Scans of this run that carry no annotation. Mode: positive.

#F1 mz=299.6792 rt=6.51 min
109.0999;0.09
117.0689;0.13
133.0953;0.09
141.0649;0.11
145.0991;0.10
159.0717;0.10
161.1346;0.15
171.1165;0.19
173.1312;0.11
181.1040;0.08
194.1188;0.09
205.0891;0.09
211.1039;0.15
215.1182;0.25
215.1863;0.11
220.1293;0.11
221.1265;0.10
224.1210;0.18
229.1566;0.11
233.1590;0.11
245.0410;0.10
247.1473;0.27
253.1939;0.22
254.1649;0.10
256.1472;1.00
257.2397;0.12
258.2817;0.10
265.1550;0.80
265.7612;0.11
274.1460;0.15
277.1687;0.24
280.2678;0.09
281.2035;0.09
286.1731;0.16
297.1814;0.09

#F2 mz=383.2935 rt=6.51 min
118.0740;0.12
129.0948;0.12
130.0658;0.14
147.1142;0.26
159.1139;0.12
169.1204;0.15
184.0727;0.16
185.1639;0.19
189.0891;0.10
189.1244;0.12
197.1284;0.09
205.1592;0.13
205.1973;0.13
208.0399;0.10
215.0447;0.12
216.1821;0.17
217.1945;0.10
235.1699;0.12
254.2109;0.12
257.0725;0.16
272.0560;0.13
294.1747;0.13
313.1233;0.17
329.2495;0.18
330.9203;0.14
337.0746;0.12
349.6915;0.12
355.1666;0.14
359.2331;0.11
360.1332;0.12
361.2213;0.10
372.2234;0.14
380.1201;0.15
381.1641;0.14
381.2552;0.31
383.2919;1.00

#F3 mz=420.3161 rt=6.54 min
119.0847;0.21
129.0881;0.08
133.0999;0.17
143.0878;0.09
147.1163;0.11
149.1304;0.19
155.0826;0.12
159.1163;0.41
161.1299;0.31
171.1239;0.10
173.1308;0.11
175.1444;0.13
189.1278;0.10
199.1482;0.17
209.0844;0.09
223.1646;0.18
235.1712;0.09
241.1911;0.08
253.1932;0.10
337.2090;0.11
337.2476;0.20
338.2615;0.11
340.2222;0.09
341.2428;0.09
347.2884;0.08
355.2251;0.10
355.2677;0.15
356.2591;0.15
371.3025;0.18
383.2425;0.10
383.2919;1.00
384.2987;0.46
385.2948;0.09
401.3009;0.88
402.3104;0.23
404.2277;0.08

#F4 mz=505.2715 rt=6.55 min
105.0709;0.05
112.0758;0.05
119.0852;0.08
123.1141;0.07
129.0716;0.05
143.0820;0.08
144.0876;0.05
145.0517;0.05
145.0991;0.12
159.1167;0.07
162.0206;0.55
170.1026;0.05
179.0466;0.83
180.0524;0.09
185.1302;0.07
192.1014;0.05
197.1272;0.06
231.1338;0.07
236.9395;0.05
241.1501;0.08
267.2079;0.08
302.2985;0.05
309.1298;0.05
309.2209;0.08
380.2691;0.06
380.7277;0.06
410.2174;0.05
437.1964;0.07
445.2198;0.05
455.7901;0.05
501.1992;0.06
502.2876;0.07
502.8261;0.05
503.2545;0.11
503.3716;0.06
505.2723;1.00

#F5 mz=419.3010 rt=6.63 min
85.0685;0.15
116.0160;0.44
119.0883;0.17
131.0884;0.25
139.0217;0.20
146.0021;0.14
147.1171;0.31
161.1012;0.23
161.1290;0.23
162.0214;1.00
163.1104;0.14
164.0154;0.17
177.1316;0.16
196.1091;0.15
208.8428;0.15
223.2002;0.15
231.1728;0.19
255.1312;0.30
277.2202;0.14
318.0159;0.15
337.2478;0.19
357.2810;0.23
358.2898;0.28
359.2758;0.14
371.2930;0.18
381.2808;0.17
383.2913;0.41
384.2934;0.15
399.3191;0.33
400.3036;0.23
401.2480;0.21
401.3013;0.64
402.2638;0.62
402.3091;0.34
404.2778;0.23
417.2661;0.17

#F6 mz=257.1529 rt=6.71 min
81.0698;0.12
109.1019;0.14
121.1032;0.12
133.1006;0.11
139.0571;0.13
141.0669;0.11
157.0619;0.12
161.1302;0.16
163.0710;0.12
164.0787;0.11
167.0385;0.11
175.2148;0.18
177.0840;0.27
184.0919;0.21
186.0883;0.10
186.1094;0.13
188.0979;0.12
197.0945;0.16
199.0145;0.16
204.0927;0.10
212.0639;0.13
216.1285;0.18
217.0739;0.11
219.1351;0.11
225.1327;0.85
226.1419;0.12
233.0822;0.15
234.1357;1.00
236.1271;0.10
237.1427;0.50
238.1364;0.14
243.1468;0.28
246.1489;0.99
255.1526;0.16

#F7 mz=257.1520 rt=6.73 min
81.0714;0.06
143.0541;0.05
157.0690;0.10
164.0761;0.05
167.0304;0.06
178.0894;0.06
198.1164;0.05
205.1143;0.05
216.1239;0.05
223.2053;0.07
225.1294;0.53
227.8535;0.07
229.0637;0.07
233.1328;0.14
234.1360;1.00
235.1179;0.07
237.1423;0.11
238.0338;0.06
239.1278;0.06
239.1469;0.08
243.1339;0.05
245.1266;0.06
246.0947;0.05
246.1187;0.07
246.1463;0.75
247.0838;0.06
255.1500;0.09
257.1543;0.11

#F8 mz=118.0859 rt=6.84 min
76.0782;0.15
118.0863;1.00

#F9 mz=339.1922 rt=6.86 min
134.1069;0.07
140.0654;0.08
149.1295;0.07
159.0062;0.07
175.1536;0.07
179.0132;0.05
195.1337;0.06
215.1766;0.05
221.0846;0.09
221.1457;0.08
223.1673;0.06
235.9306;0.07
239.1436;0.06
248.1766;0.14
249.1202;0.06
261.2298;0.07
275.0904;0.08
275.1344;0.08
281.1555;0.11
282.2744;0.09
289.1610;0.08
295.8852;0.09
301.1658;0.06
320.2139;0.04
321.1846;0.86
322.1497;0.06
322.1850;0.33
323.1884;0.06
329.1694;0.08
337.0699;0.09
337.1039;0.04
337.2236;0.06
339.1970;1.00

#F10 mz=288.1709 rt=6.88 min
79.0546;0.03
84.0888;0.04
104.1062;0.05
123.1080;0.02
142.9723;0.05
149.0952;0.02
155.1395;0.03
198.9460;0.02
199.9552;0.03
203.1425;0.03
203.1655;0.06
219.0547;0.04
238.2582;0.05
240.2681;0.05
242.0299;0.04
251.2310;0.09
252.2400;0.03
254.1472;0.04
256.2264;0.04
256.2664;0.34
257.2233;0.04
257.2605;0.11
258.1525;0.03
268.2611;0.11
269.2718;0.10
275.1275;0.04
277.1678;0.06
286.2154;0.04
286.2727;1.00
286.3101;0.10

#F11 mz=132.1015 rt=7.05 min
86.0970;1.00
132.1003;0.77

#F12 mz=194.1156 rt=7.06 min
135.0430;1.00
139.0857;0.24
149.0183;0.23
164.9855;0.18
170.9562;0.20
183.0755;0.10
183.7920;0.17
184.0880;0.14
185.1282;0.27
190.9767;0.13

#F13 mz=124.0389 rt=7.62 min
115.9620;0.05
124.0394;1.00

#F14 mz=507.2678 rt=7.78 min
81.0657;0.07
86.0987;0.15
87.0571;0.07
102.0888;0.07
119.0909;0.07
135.1189;0.13
138.0936;0.07
143.0706;0.07
151.1103;0.06
184.0729;0.16
185.0936;0.09
188.9942;0.09
194.9994;0.14
228.9784;0.07
241.1226;0.11
286.1143;0.07
313.2755;0.14
314.0651;0.07
340.2789;0.07
344.6774;0.07
362.2650;0.10
366.2025;0.07
377.1024;0.08
398.1692;0.07
403.1980;0.07
407.2644;0.08
431.2552;0.08
445.2699;0.20
454.1810;0.08
459.1050;0.10
466.2068;0.10
477.7747;0.08
487.6778;0.09
504.3107;0.11
505.3257;0.07
507.2711;1.00

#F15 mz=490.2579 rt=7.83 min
95.0840;0.16
109.0974;0.17
120.0902;0.11
121.0662;0.11
122.0246;0.57
130.0518;0.13
131.0405;0.09
131.0824;0.12
136.0561;0.10
137.0950;0.10
145.0980;0.19
155.0878;0.17
164.0344;1.00
165.0430;0.21
172.1172;0.09
183.1145;0.12
195.0002;0.19
211.1152;0.13
218.0415;0.09
220.1781;0.10
225.1544;0.09
231.1328;0.09
279.2086;0.10
280.1116;0.11
287.2482;0.09
291.1727;0.09
315.2705;0.20
400.0782;0.10
404.2196;0.11
428.2039;0.10
440.2668;0.10
444.1360;0.12
445.2671;0.17
447.2463;0.12
461.2148;0.11
488.3071;0.09

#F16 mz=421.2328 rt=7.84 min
86.0984;0.10
93.0692;0.05
125.0701;0.05
125.1282;0.06
128.0649;0.07
129.0680;0.06
136.0700;0.05
142.9377;0.05
148.0825;0.05
152.0063;0.05
173.1250;0.07
175.1473;0.10
179.1030;0.05
194.9340;0.09
229.0521;0.06
257.2243;0.06
258.1650;0.05
305.0547;0.09
318.2814;0.05
321.1408;0.16
322.1234;0.06
325.2046;0.05
339.2281;0.16
339.6606;0.06
355.0455;0.07
355.2301;0.07
359.2576;0.05
363.1381;0.07
363.2907;0.05
375.1273;0.08
379.1503;0.06
381.2531;0.06
401.2632;0.06
410.1667;0.05
419.1870;0.11
421.2299;1.00

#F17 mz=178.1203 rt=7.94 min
97.9906;0.06
141.0090;0.11
149.0092;0.10
161.0710;0.06
167.0232;0.19
178.1208;1.00

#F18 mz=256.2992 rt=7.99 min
107.0851;0.10
109.0587;0.10
114.1264;0.10
142.9414;0.15
149.0117;0.13
199.1151;0.08
214.2223;0.13
214.9782;0.07
215.0560;0.08
228.0710;0.15
237.0816;0.12
239.1409;0.11
250.9362;0.05
256.2959;1.00

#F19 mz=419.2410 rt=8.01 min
81.0715;0.17
95.0879;0.11
99.0448;0.11
109.1046;0.15
111.0846;0.13
131.0083;0.12
153.0584;0.13
159.0814;0.11
182.0644;0.11
191.0714;0.32
197.0795;1.00
198.0803;0.21
214.0959;0.10
217.0823;0.10
217.1886;0.29
229.1859;0.22
235.0967;0.17
246.9217;0.10
248.1047;0.11
251.1437;0.10
258.1215;0.14
274.1041;0.10
285.1458;0.11
289.1544;0.10
303.1495;0.19
305.6901;0.11
306.0471;0.13
327.7052;0.11
337.1986;0.11
355.1867;0.17
399.2468;0.16
399.3205;0.47
400.3295;0.56
401.2341;0.26
402.6764;0.17
419.2370;0.59

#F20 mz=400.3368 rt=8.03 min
81.0694;0.10
85.0291;0.06
113.0563;0.05
121.0993;0.05
123.1184;0.05
125.0207;0.04
144.0979;0.05
155.0879;0.05
161.1304;0.07
168.0695;0.04
173.1321;0.05
197.0782;0.05
199.0714;0.11
215.1718;0.04
226.2195;0.07
237.1876;0.09
243.2117;0.09
257.2254;0.07
262.8814;0.06
263.0311;0.05
263.1988;0.06
275.2014;0.05
278.1969;0.07
289.1918;0.05
291.1248;0.05
311.1862;0.05
318.2547;0.09
341.2684;0.07
341.7069;0.06
352.2833;0.04
353.1207;0.05
353.1922;0.05
355.2396;0.06
359.2885;0.09
363.9424;0.04
400.3377;1.00

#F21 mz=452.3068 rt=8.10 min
76.0406;0.08
81.0725;0.12
98.9836;0.06
109.0982;0.07
116.0754;0.06
120.0092;0.06
135.1156;0.11
149.1297;0.06
156.0781;0.07
160.0768;0.06
162.0194;0.33
180.0311;0.36
181.0312;0.08
196.0957;0.07
199.9949;0.08
201.0917;0.06
269.1628;0.07
280.3001;0.48
281.2989;0.11
295.1186;0.09
298.2996;0.07
309.1665;0.08
310.1902;0.06
329.8217;0.07
337.2087;0.06
339.2318;0.07
365.0490;0.06
370.7403;0.07
371.7753;0.07
378.2816;0.06
391.2760;0.06
410.1291;0.06
411.3274;0.07
432.2701;0.08
433.2338;0.09
452.3116;1.00

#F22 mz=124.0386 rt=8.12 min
83.0584;0.07
124.0405;1.00

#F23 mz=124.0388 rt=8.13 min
123.0551;0.05
123.0897;0.05
124.0382;1.00
124.0601;0.04
124.0873;0.37

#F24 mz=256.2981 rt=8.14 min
85.1009;0.07
149.0102;0.04
156.9829;0.09
157.0997;0.08
163.0856;0.05
173.1008;0.06
188.1061;0.08
196.9726;0.10
223.0404;0.05
225.8240;0.08
239.1467;0.04
239.9888;0.06
256.2967;1.00

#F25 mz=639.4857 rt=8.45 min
154.0904;0.03
171.1117;0.03
172.0501;0.03
207.0234;0.03
209.1486;0.04
245.2195;0.03
273.1853;0.03
281.9911;0.04
321.1155;0.03
321.2072;0.13
322.2167;0.04
338.2372;0.04
339.2195;0.68
340.1828;0.03
340.2204;0.06
345.2432;0.03
355.1862;0.03
357.2300;0.90
358.2375;0.11
359.2309;0.04
362.7665;0.03
375.1360;0.04
375.2404;0.32
376.2277;0.05
376.2554;0.06
391.1685;0.03
479.2300;0.05
487.8634;0.03
524.3694;0.04
533.7236;0.03
536.7413;0.06
587.2293;0.04
636.3260;0.03
637.4644;0.04
637.5262;0.07
639.4838;1.00

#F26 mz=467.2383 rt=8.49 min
75.0433;0.12
76.0528;0.11
83.0906;0.08
97.1041;0.09
111.0441;0.09
130.0494;0.11
133.0828;0.17
137.0897;0.09
142.0306;0.27
149.0990;0.20
155.0079;0.10
166.0929;0.10
195.0965;0.10
205.1264;0.08
215.1429;0.09
229.9771;0.09
242.0803;0.10
273.1400;0.11
333.2429;0.12
338.9786;0.09
339.2107;0.21
357.2317;0.13
394.1692;0.09
397.2009;0.09
403.1806;0.20
425.3018;0.15
431.3453;0.09
446.7995;0.09
449.2361;0.08
450.3091;0.08
450.3490;0.12
451.3738;0.08
453.3275;0.09
464.2060;0.08
464.3031;0.09
467.2429;1.00

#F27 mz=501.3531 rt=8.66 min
84.0813;0.02
99.1069;0.02
101.0715;0.02
125.0991;0.03
140.1116;0.02
173.1226;0.03
187.1108;0.02
191.1798;0.02
203.0061;0.02
208.8718;0.02
213.1599;0.02
235.1528;0.02
255.2091;0.02
281.1502;0.03
313.2742;0.03
315.1291;0.02
337.2513;0.02
338.8900;0.03
344.1298;0.02
346.3129;0.02
375.2455;0.02
397.2272;0.02
401.2366;0.02
410.7507;0.02
432.3371;0.02
445.2079;0.02
462.2785;0.03
483.1595;0.02
483.2206;0.02
485.3448;0.02
487.2907;0.02
498.3074;0.02
498.5757;0.02
499.3155;0.02
499.3709;0.02
501.3539;1.00

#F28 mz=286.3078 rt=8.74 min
97.9965;0.06
102.1019;0.09
117.0300;0.06
125.0941;0.08
139.0022;0.07
159.0087;0.08
188.9613;0.10
197.0152;0.13
197.0815;0.06
212.0438;0.05
218.1098;0.07
228.9741;0.10
229.0942;0.16
231.0526;0.06
238.2256;0.06
245.1518;0.07
248.2410;0.07
255.1580;0.09
283.8119;0.09
284.2870;0.06
284.3164;0.07
286.3112;1.00

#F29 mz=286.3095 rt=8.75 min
82.9405;0.10
84.0902;0.09
84.9599;0.06
113.0615;0.08
126.0289;0.08
131.0001;0.05
161.0090;0.05
170.0536;0.08
190.0363;0.05
205.0884;0.11
227.0162;0.04
230.1346;0.14
231.1153;0.07
264.7342;0.12
267.1315;0.10
273.8925;0.08
279.2259;0.08
284.3218;0.11
286.3088;1.00

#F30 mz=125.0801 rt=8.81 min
84.9578;0.48
85.9961;0.13
125.0817;1.00

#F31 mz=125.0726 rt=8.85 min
80.0500;0.42
84.9636;1.00
125.0694;0.31

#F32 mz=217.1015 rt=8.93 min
80.9511;0.25
81.0694;0.18
82.9463;0.07
83.0854;0.09
92.9498;0.09
130.9987;0.20
149.0212;0.17
151.9341;0.11
153.1293;0.09
167.0296;0.19
167.1476;0.06
168.0243;0.09
170.1185;0.09
171.0151;0.09
174.9450;0.08
185.0327;0.04
191.1760;0.11
194.9635;0.06
194.9880;0.10
197.1177;0.42
198.1270;0.09
204.1364;0.07
206.1245;0.34
215.0546;0.13
215.1180;0.10
217.1032;1.00

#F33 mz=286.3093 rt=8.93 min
85.1007;0.15
109.1009;0.08
145.0987;0.08
180.0747;0.07
199.1298;0.11
220.9308;0.06
228.9776;0.05
229.1085;0.09
241.1821;0.12
242.1459;0.11
245.2241;0.07
257.2420;0.11
261.1654;0.07
273.1282;0.08
284.3275;0.42
286.3109;1.00

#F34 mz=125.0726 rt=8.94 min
84.9657;0.91
125.0722;1.00

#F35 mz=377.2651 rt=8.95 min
81.0692;0.03
119.0897;0.03
130.9955;0.03
158.9243;0.03
159.1157;0.03
166.9882;0.03
170.0525;0.03
174.9797;0.03
176.9836;0.03
188.0805;0.03
193.0329;0.03
197.1189;0.05
207.1341;0.03
214.2737;0.03
231.0119;0.03
243.1461;0.03
244.1389;0.06
266.1558;0.03
271.0819;0.04
288.2476;0.03
307.2352;0.03
319.0937;0.03
319.1979;0.04
320.0939;0.04
320.1986;0.03
336.1837;0.06
337.2028;0.04
338.2041;0.04
350.1396;0.04
358.2282;0.03
363.0355;0.07
370.2511;0.03
374.7589;0.14
375.1723;0.09
375.2675;0.07
377.2670;1.00

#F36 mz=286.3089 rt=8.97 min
80.9477;0.07
83.0860;0.11
130.9997;0.09
142.1218;0.07
156.1340;0.11
167.0233;0.05
184.9613;0.17
187.9275;0.06
201.0426;0.10
201.9904;0.10
243.1460;0.14
244.0918;0.11
248.0002;0.10
257.1231;0.09
266.1490;0.08
268.2921;0.06
274.1681;0.12
275.0211;0.06
284.3008;0.16
284.3351;0.21
286.3096;1.00

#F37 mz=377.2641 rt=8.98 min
81.0705;0.05
95.0157;0.07
95.0854;0.04
112.0332;0.04
119.0117;0.05
123.0994;0.06
131.0001;0.11
131.0818;0.04
133.0847;0.04
149.0107;0.04
165.0953;0.06
165.1171;0.06
167.0703;0.06
197.1906;0.05
208.0066;0.05
215.1335;0.08
233.2215;0.04
243.1098;0.05
243.1441;0.05
263.2354;0.06
272.1141;0.04
285.1657;0.05
315.2147;0.04
317.1887;0.06
326.6738;0.07
327.6886;0.06
333.2343;0.04
349.0816;0.05
356.0613;0.05
360.2366;0.07
364.7327;0.06
375.0336;0.04
375.1929;0.05
375.2575;0.04
375.3221;0.06
377.2621;1.00

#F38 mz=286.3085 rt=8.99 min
85.0665;0.08
85.1022;0.06
95.0945;0.07
164.9431;0.07
196.9702;0.06
206.0013;0.10
206.1251;0.08
207.0575;0.08
213.0768;0.06
216.0120;0.06
217.1563;0.06
237.1130;0.04
262.0918;0.07
284.2933;0.07
284.3327;0.41
286.3093;1.00

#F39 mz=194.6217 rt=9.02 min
98.9753;0.27
109.1014;0.35
129.0667;0.35
130.9986;0.31
135.0442;1.00
142.9769;0.23
146.0647;0.48
149.0117;0.32
155.9761;0.27
163.9475;0.41
178.0636;0.29
183.1125;0.31
189.0433;0.32

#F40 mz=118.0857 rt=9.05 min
97.5013;0.16
118.0857;1.00

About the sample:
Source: Mus musculus
Acquired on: maXis
Preparation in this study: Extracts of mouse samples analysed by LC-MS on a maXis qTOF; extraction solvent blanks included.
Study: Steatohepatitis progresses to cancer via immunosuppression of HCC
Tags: HCC, NAFLD, NASH
Repository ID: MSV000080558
